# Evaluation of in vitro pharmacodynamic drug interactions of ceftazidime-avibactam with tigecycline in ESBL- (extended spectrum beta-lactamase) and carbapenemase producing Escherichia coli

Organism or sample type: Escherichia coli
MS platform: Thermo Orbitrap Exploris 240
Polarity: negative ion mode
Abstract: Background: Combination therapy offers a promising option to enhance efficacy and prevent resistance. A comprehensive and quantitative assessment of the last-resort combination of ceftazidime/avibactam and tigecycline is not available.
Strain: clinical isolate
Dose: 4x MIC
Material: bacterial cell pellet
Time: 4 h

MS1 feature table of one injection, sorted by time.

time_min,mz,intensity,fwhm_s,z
0.06,61.018,2.0e6,3,-
0.06,169.052,1.1e5,6,-
0.07,227.105,1.0e5,3,-
0.07,136.863,8.4e4,5,-
0.08,109.041,9.5e5,9,-
0.08,145.052,6.3e5,4,-
0.08,133.052,3.8e5,5,-
0.08,130.041,3.7e5,11,-
0.08,131.036,3.2e5,11,1
0.08,147.068,2.1e5,5,-
0.08,96.057,1.7e5,4,-
0.08,104.026,1.4e5,11,-
0.08,149.047,1.1e5,10,-
0.09,61.018,1.9e6,3,-
0.09,121.030,7.8e4,7,-
0.12,61.018,2.0e6,6,-
0.14,167.837,7.0e5,3,-
0.16,90.010,3.9e5,3,-
0.16,108.020,1.9e5,6,-
0.17,83.025,2.2e6,4,-
0.17,66.010,3.2e5,6,-
0.20,107.036,8.3e5,11,1
0.20,132.057,5.6e5,11,-
0.20,138.067,1.7e5,11,-
0.20,144.057,1.7e5,11,-
0.20,116.026,1.6e5,11,-
0.20,146.073,1.2e5,11,-
0.23,61.018,2.0e6,6,-
0.24,136.863,1.0e5,6,-
0.28,61.018,2.0e6,8,-
0.29,194.906,2.3e6,7,-
0.30,61.018,1.9e6,3,-
0.30,121.030,7.8e4,6,-
0.32,83.025,1.8e6,4,-
0.33,136.863,9.6e4,2,-
0.34,92.026,5.3e5,8,-
0.34,66.010,4.8e5,4,-
0.34,90.010,3.6e5,6,-
0.34,69.010,1.8e5,6,-
0.34,99.020,1.6e5,6,-
0.34,108.020,1.4e5,7,-
0.34,93.010,1.3e5,5,-
0.34,194.949,9.4e4,6,-
0.34,94.005,8.9e4,3,-
0.34,120.021,8.4e4,7,-
0.36,163.908,1.6e5,5,-
0.36,154.943,1.3e5,4,-
0.38,117.021,8.6e4,6,-
0.39,136.863,1.0e5,16,-
0.40,145.052,7.5e5,3,-
0.40,132.057,5.8e5,4,-
0.40,130.041,5.2e5,3,1
0.40,131.036,3.8e5,7,-
0.40,147.068,2.6e5,7,-
0.40,148.052,2.2e5,4,-
0.40,144.057,1.6e5,7,-
0.40,104.026,1.5e5,7,-
0.40,146.073,1.2e5,7,-
0.40,107.038,9.0e4,4,-
0.40,155.037,8.5e4,4,-
0.41,194.906,2.2e6,3,-
0.41,61.018,2.1e6,7,-
0.41,134.073,1.4e5,4,-
0.45,61.018,1.9e6,7,-
0.45,167.837,8.1e5,18,-
0.45,171.832,2.8e5,19,-
0.47,121.030,8.5e4,11,-
0.50,83.025,2.3e6,3,-
0.50,198.079,3.1e5,4,-
0.50,213.090,2.4e5,4,-
0.50,225.090,2.1e5,4,-
0.50,200.094,1.8e5,4,-
0.50,210.079,1.7e5,4,-
0.50,183.068,1.7e5,4,-
0.50,138.067,1.7e5,4,-
0.50,185.084,1.6e5,4,-
0.50,212.094,1.5e5,3,-
0.50,184.063,1.5e5,4,-
0.50,237.090,1.2e5,4,-
0.50,187.063,1.1e5,6,-
0.50,239.105,1.1e5,4,-
0.50,169.052,1.1e5,4,-
0.50,227.105,1.0e5,3,-
0.50,252.101,9.4e4,3,-
0.50,214.074,8.4e4,4,-
0.52,173.047,7.7e4,6,-
0.52,228.089,7.2e4,4,-
0.54,65.015,1.4e6,2,-
0.56,83.025,1.7e6,2,-
0.61,83.025,1.8e6,3,-
0.61,90.010,3.4e5,3,-
0.64,121.030,8.4e4,8,-
0.66,92.026,8.2e5,4,-
0.66,90.010,6.5e5,4,-
0.66,67.030,5.9e5,3,-
0.66,65.999,3.6e5,6,-
0.66,122.036,3.0e5,4,-
0.66,69.010,2.9e5,4,-
0.66,99.020,2.7e5,2,-
0.66,79.030,2.4e5,2,-
0.66,66.018,2.4e5,2,-
0.66,104.026,1.8e5,4,-
0.66,137.036,1.8e5,4,-
0.66,134.073,1.4e5,6,-
0.66,93.010,1.4e5,4,-
0.66,121.041,1.1e5,2,-
0.66,135.020,1.1e5,2,-
0.66,149.047,1.1e5,7,-
0.66,84.029,9.8e4,2,-
0.66,160.936,8.8e4,3,-
0.66,125.036,8.2e4,2,-
0.66,158.073,7.5e4,4,-
0.67,107.036,7.5e5,4,-
0.67,124.052,6.1e5,5,-
0.67,145.052,5.4e5,4,-
0.67,132.057,4.5e5,8,-
0.67,131.037,4.5e5,4,-
0.67,130.041,4.2e5,4,-
0.67,133.052,3.9e5,4,-
0.67,697.557,3.7e5,4,1
0.67,120.057,3.7e5,6,-
0.67,118.041,3.6e5,4,-
0.67,105.046,2.5e5,6,-
0.67,136.052,2.4e5,4,-
0.67,148.052,2.3e5,4,-
0.67,147.068,2.3e5,4,-
0.67,110.036,2.2e5,3,-
0.67,150.068,1.8e5,6,-
0.67,107.025,1.7e5,4,-
0.67,683.541,1.6e5,3,-
0.67,96.057,1.5e5,2,-
0.67,146.073,1.2e5,2,-
0.67,81.046,1.1e5,8,-
0.68,727.567,1.4e6,4,1
0.68,651.605,7.8e5,4,1
0.68,567.511,7.5e5,4,1
0.68,701.530,6.7e5,4,1
0.68,581.527,6.3e5,4,1
0.68,609.558,6.0e5,4,1
0.68,366.339,5.0e5,5,-
0.68,489.278,4.7e5,5,1
0.68,157.052,4.3e5,3,-
0.68,171.068,4.0e5,5,-
0.68,726.559,3.8e5,4,-
0.68,625.505,3.6e5,5,1
0.68,159.068,3.6e5,3,-
0.68,186.079,3.5e5,5,-
0.68,163.063,2.5e5,6,-
0.68,198.079,2.5e5,3,-
0.68,66.172,2.4e5,3,-
0.68,172.063,2.4e5,3,-
0.68,653.536,2.1e5,4,-
0.68,116.026,2.0e5,4,-
0.68,651.521,2.0e5,4,1
0.68,213.090,1.7e5,3,-
0.68,535.307,1.7e5,4,-
0.68,225.090,1.7e5,4,-
0.68,173.084,1.6e5,3,-
0.68,513.489,1.6e5,4,-
0.68,187.063,1.5e5,2,-
0.68,204.935,1.4e5,3,-
0.68,667.546,1.4e5,3,-
0.68,167.038,1.3e5,4,-
0.68,459.327,1.3e5,3,-
0.68,210.079,1.2e5,5,-
0.68,200.094,1.2e5,3,-
0.68,715.546,1.1e5,3,-
0.68,209.155,1.1e5,4,-
0.68,627.521,1.0e5,2,-
0.68,202.074,9.4e4,3,-
0.69,165.041,2.2e6,4,-
0.69,313.079,1.6e6,6,-
0.69,533.531,5.8e5,5,1
0.69,310.276,5.4e5,4,-
0.69,172.958,4.9e5,16,-
0.69,163.909,4.7e5,2,-
0.69,598.517,4.4e5,4,-
0.69,393.375,4.3e5,6,1
0.69,194.974,3.1e5,4,-
0.69,626.548,2.9e5,6,1
0.69,85.030,2.8e5,9,-
0.69,471.442,2.4e5,3,-
0.69,315.076,2.3e5,5,-
0.69,91.022,2.1e5,6,-
0.69,166.041,2.0e5,5,-
0.69,443.411,1.9e5,4,-
0.69,519.515,1.9e5,4,-
0.69,412.381,1.9e5,3,-
0.69,539.480,1.6e5,3,-
0.69,185.084,1.6e5,3,-
0.69,165.907,1.6e5,3,-
0.69,441.396,1.5e5,4,-
0.69,196.947,1.5e5,3,-
0.69,555.536,1.4e5,4,-
0.69,521.531,1.3e5,4,-
0.69,196.972,1.3e5,4,-
0.69,177.078,1.2e5,3,-
0.69,591.573,1.1e5,3,-
0.70,449.437,1.5e6,6,1
0.70,493.500,1.5e6,6,1
0.70,491.484,1.3e6,5,1
0.70,465.468,1.2e6,5,1
0.70,535.547,1.0e6,6,1
0.70,351.327,8.5e5,6,1
0.70,396.219,7.9e5,5,1
0.70,571.498,7.7e5,4,1
0.70,577.593,7.4e5,4,1
0.70,549.562,5.4e5,6,1
0.70,599.530,5.2e5,3,-
0.70,575.578,4.7e5,6,1
0.70,619.640,4.5e5,4,1
0.70,425.307,3.3e5,4,-
0.70,351.233,3.2e5,4,-
0.70,617.625,2.9e5,4,-
0.70,437.437,2.7e5,5,-
0.70,860.535,2.7e5,3,-
0.70,633.655,2.7e5,3,-
0.70,477.468,2.5e5,4,-
0.70,314.078,2.5e5,4,-
0.70,297.047,2.4e5,5,-
0.70,399.312,2.4e5,4,-
0.70,397.239,2.3e5,4,-
0.70,414.360,2.1e5,3,-
0.70,479.484,2.0e5,4,-
0.70,443.248,2.0e5,3,-
0.70,501.417,1.9e5,4,-
0.70,442.391,1.8e5,3,-
0.70,549.526,1.7e5,3,-
0.70,429.396,1.6e5,4,-
0.70,296.260,1.6e5,3,-
0.70,543.465,1.4e5,3,-
0.70,599.491,1.3e5,3,-
0.70,270.208,1.3e5,4,-
0.71,157.124,2.1e6,7,1
0.71,250.145,1.7e6,4,-
0.71,423.422,1.4e6,6,1
0.71,419.231,1.2e6,6,-
0.71,417.323,1.0e6,6,-
0.71,396.349,8.4e5,4,1
0.71,507.515,6.5e5,6,1
0.71,455.317,5.9e5,5,-
0.71,406.235,5.9e5,5,-
0.71,437.241,5.6e5,7,-
0.71,381.248,5.1e5,4,-
0.71,134.865,4.8e5,12,-
0.71,428.375,4.5e5,4,-
0.71,435.421,4.3e5,6,1
0.71,379.359,4.3e5,4,-
0.71,443.375,3.2e5,4,-
0.71,481.333,3.2e5,4,-
0.71,426.360,3.0e5,3,-
0.71,591.609,2.9e5,4,1
0.71,427.344,2.5e5,3,-
0.71,395.264,2.4e5,4,-
0.71,459.231,2.4e5,3,-
0.71,403.344,2.4e5,3,-
0.71,463.453,2.2e5,4,-
0.71,441.359,1.8e5,3,-
0.71,455.339,1.8e5,3,-
0.71,453.236,1.7e5,3,-
0.71,385.333,1.5e5,3,-
0.71,220.147,1.5e5,3,-
0.71,379.323,1.3e5,3,-
0.71,457.354,1.2e5,3,-
0.71,272.884,1.1e5,4,-
0.71,601.525,1.0e5,4,-
0.72,412.344,1.7e6,5,1
0.72,420.251,1.7e6,5,1
0.72,349.242,8.5e5,4,1
0.72,132.868,7.9e5,9,-
0.72,410.328,7.3e5,6,-
0.72,408.215,7.0e5,5,-
0.72,415.307,5.4e5,6,1
0.72,116.929,5.1e5,9,-
0.72,317.140,3.4e5,5,-
0.72,408.207,3.3e5,6,-
0.72,661.687,3.3e5,3,-
0.72,359.317,3.1e5,4,-
0.72,507.479,2.9e5,4,-
0.72,350.307,2.7e5,6,-
0.72,386.328,2.6e5,3,-
0.72,136.863,2.1e5,7,-
0.72,404.220,2.1e5,3,-
0.72,371.281,2.0e5,4,-
0.72,426.323,2.0e5,2,-
0.72,499.401,1.9e5,4,-
0.72,848.535,1.6e5,3,-
0.73,321.211,1.5e6,4,1
0.73,248.166,1.4e6,4,1
0.73,389.292,1.3e6,6,1
0.73,221.155,1.2e6,5,-
0.73,428.339,1.2e6,5,1
0.73,453.396,1.1e6,4,1
0.73,353.343,1.1e6,6,1
0.73,395.390,5.3e5,6,1
0.73,320.162,4.9e5,4,-
0.73,465.432,4.8e5,5,-
0.73,387.276,4.3e5,8,-
0.73,382.297,4.1e5,4,-
0.73,372.313,3.9e5,5,-
0.73,219.176,3.5e5,2,-
0.73,435.316,3.2e5,4,-
0.73,370.297,3.2e5,4,-
0.73,425.365,2.8e5,4,-
0.73,529.318,2.5e5,5,-
0.73,364.286,2.1e5,2,-
0.73,235.134,2.0e5,2,-
0.73,425.401,1.7e5,2,-
0.73,445.391,1.2e5,4,-
0.74,337.312,1.9e6,5,1
0.74,353.216,1.7e6,4,1
0.74,658.517,1.4e6,4,1
0.74,700.436,9.7e5,3,1
0.74,714.452,8.6e5,4,1
0.74,167.837,8.3e5,9,-
0.74,167.144,7.9e5,3,-
0.74,403.236,6.8e5,7,-
0.74,365.238,4.3e5,6,-
0.74,246.150,4.3e5,3,-
0.74,388.300,4.0e5,2,-
0.74,373.260,3.1e5,4,-
0.74,357.302,3.0e5,4,-
0.74,395.354,2.9e5,4,-
0.74,404.294,2.9e5,3,-
0.74,730.447,2.5e5,2,-
0.74,361.188,2.0e5,2,-
0.75,410.222,2.2e6,3,1
0.75,309.280,1.9e6,6,1
0.75,295.265,1.4e6,5,1
0.75,303.233,1.3e6,5,-
0.75,425.259,1.3e6,4,-
0.75,567.536,1.1e6,4,-
0.75,565.520,9.0e5,4,-
0.75,381.338,7.0e5,7,-
0.75,206.163,6.3e5,6,-
0.75,489.326,6.0e5,6,-
0.75,469.285,5.3e5,4,-
0.75,640.400,4.9e5,4,-
0.75,686.421,4.8e5,3,-
0.75,421.300,4.7e5,6,-
0.75,224.028,4.7e5,4,-
0.75,487.310,4.4e5,3,-
0.75,397.333,4.1e5,6,-
0.75,417.251,3.5e5,7,-
0.75,417.212,2.9e5,9,-
0.75,355.286,2.7e5,8,-
0.75,435.225,2.5e5,7,-
0.75,383.354,2.4e5,8,-
0.75,367.322,2.3e5,5,-
0.75,367.286,2.2e5,7,-
0.76,539.505,2.2e6,4,1
0.76,397.227,1.6e6,5,-
0.76,377.237,1.5e6,4,-
0.76,120.901,1.4e6,6,-
0.76,630.485,1.1e6,6,-
0.76,353.307,9.5e5,6,-
0.76,240.060,8.3e5,4,-
0.76,63.809,8.1e5,4,-
0.76,254.140,8.0e5,4,-
0.76,461.295,7.9e5,4,-
0.76,441.253,6.8e5,5,-
0.76,225.150,6.8e5,4,-
0.76,70.817,6.2e5,3,-
0.76,566.524,5.4e5,2,-
0.76,337.237,4.7e5,4,-
0.76,355.322,4.6e5,6,-
0.76,539.338,3.8e5,5,-
0.76,295.166,3.2e5,6,-
0.76,361.260,3.1e5,5,-
0.76,403.250,2.8e5,4,-
0.76,315.254,2.7e5,11,-
0.76,361.224,2.6e5,7,-
0.76,341.306,2.6e5,8,-
0.76,210.078,2.6e5,3,-
0.76,388.225,2.5e5,6,-
0.76,237.150,2.3e5,4,-
0.76,365.268,1.9e5,4,-
0.77,511.473,1.6e6,4,-
0.77,537.489,1.3e6,4,1
0.77,249.150,9.0e5,4,-
0.77,656.501,7.1e5,4,-
0.77,191.108,6.6e5,4,-
0.77,292.204,5.4e5,6,-
0.77,329.270,3.8e5,8,-
0.77,393.269,3.1e5,5,-
0.77,357.192,2.9e5,2,-
0.77,327.318,2.8e5,6,-
0.77,405.213,2.4e5,6,-
0.77,375.241,2.0e5,9,-
0.78,299.202,2.2e6,4,1
0.78,277.218,1.8e6,6,1
0.78,631.488,7.3e5,5,-
0.78,199.134,6.3e5,5,-
0.78,195.078,6.2e5,2,-
0.78,509.458,5.4e5,4,-
0.78,285.171,3.3e5,6,-
0.78,123.902,2.4e5,12,-
0.78,401.219,2.2e5,7,-
0.79,275.223,3.7e5,7,-
0.79,137.025,3.6e5,5,-
